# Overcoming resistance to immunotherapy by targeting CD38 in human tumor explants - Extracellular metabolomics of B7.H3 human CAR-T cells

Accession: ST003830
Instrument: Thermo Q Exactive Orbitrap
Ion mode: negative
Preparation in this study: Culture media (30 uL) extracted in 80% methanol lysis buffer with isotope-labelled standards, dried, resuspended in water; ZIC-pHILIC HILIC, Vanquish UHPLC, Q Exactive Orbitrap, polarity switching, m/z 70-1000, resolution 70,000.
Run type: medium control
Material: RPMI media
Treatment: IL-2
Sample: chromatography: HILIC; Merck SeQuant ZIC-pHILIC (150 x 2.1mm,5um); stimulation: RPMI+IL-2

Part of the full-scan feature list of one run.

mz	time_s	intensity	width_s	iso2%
407.082	493	2.9e5	29	-
375.056	493	2.9e5	28	-
204.014	493	2.7e5	22	-
243.050	494	1.7e6	29	-
362.986	494	7.2e5	10	-
365.035	494	6.3e5	15	-
165.019	494	5.5e5	51	-
326.090	494	5.4e5	10	-
389.072	494	5.2e5	24	-
116.983	494	4.9e5	32	-
433.079	494	4.6e5	12	-
132.030	494	3.8e5	28	-
372.970	494	3.6e5	9	-
247.093	494	3.3e5	9	-
269.046	494	2.7e5	24	-
533.024	494	2.4e5	6	-
362.053	495	1.0e6	7	-
344.976	495	7.0e5	9	-
487.002	495	4.6e5	8	-
183.029	495	4.1e5	39	-
417.010	495	4.1e5	10	-
344.102	495	3.3e5	13	-
369.120	496	2.6e6	10	-
200.067	496	6.7e5	10	-
462.105	496	5.9e5	8	-
91.022	496	4.9e5	73	-
425.073	496	4.0e5	10	-
173.081	496	3.9e5	13	-
482.115	496	3.7e5	10	-
376.049	496	3.5e5	15	-
377.062	496	3.2e5	8	-
260.048	496	2.7e5	31	-
364.039	496	2.4e5	18	-
200.056	498	2.5e6	13	-
345.027	498	7.7e5	16	-
454.120	498	7.5e5	10	-
368.124	498	7.3e5	9	-
370.061	498	5.7e5	10	-
480.153	499	4.7e5	8	-
166.034	499	4.6e5	9	-
179.018	499	3.6e5	14	-
348.080	499	3.0e5	6	-
372.114	499	2.7e5	10	-
93.034	499	2.4e5	20	-
344.064	499	2.4e5	6	-
260.979	500	7.5e5	13	-
346.117	500	5.5e5	8	-
272.077	500	4.1e5	15	-
380.100	500	3.4e5	12	-
170.052	500	2.9e5	9	-
245.114	501	1.5e6	9	-
495.115	501	1.5e6	10	-
370.140	501	1.3e6	8	-
381.084	501	1.2e6	13	-
350.089	501	7.6e5	9	-
345.104	501	7.6e5	10	-
451.126	501	4.7e5	10	-
494.119	501	4.7e5	10	-
309.099	501	3.2e5	10	-
97.004	501	3.1e5	9	-
369.084	501	2.9e5	14	-
434.110	501	2.8e5	10	-
171.066	501	2.8e5	8	-
249.024	501	2.3e5	21	-
114.031	502	7.8e5	17	-
363.022	502	7.8e5	16	-
232.924	502	5.4e5	5	-
396.095	502	3.1e5	9	-
269.961	502	2.8e5	8	-
206.071	502	2.7e5	9	-
220.766	502	2.4e5	9	-
201.040	503	1.7e6	35	-
207.068	503	1.1e6	10	-
180.842	503	8.1e5	10	-
178.844	503	7.5e5	8	-
294.082	503	7.4e5	12	-
258.981	503	7.3e5	12	-
163.061	503	7.3e5	12	-
370.014	503	5.7e5	8	-
372.012	503	4.1e5	8	-
252.884	503	3.4e5	7	-
475.109	503	2.7e5	8	-
345.074	503	2.6e5	9	-
272.943	505	2.1e6	9	-
270.945	505	2.0e6	10	-
284.048	505	1.2e6	12	-
140.919	505	7.7e5	12	-
282.975	505	5.2e5	7	-
280.977	505	4.4e5	7	-
128.983	505	4.0e5	29	-
288.992	505	3.5e5	9	-
373.069	505	3.3e5	7	-
391.116	505	3.2e5	7	-
302.682	505	3.1e5	6	-
364.971	505	2.9e5	7	-
238.960	505	2.7e5	8	-
268.929	505	2.6e5	7	-
212.056	506	2.1e6	9	-
142.917	506	9.5e5	9	-
258.945	506	8.5e5	9	-
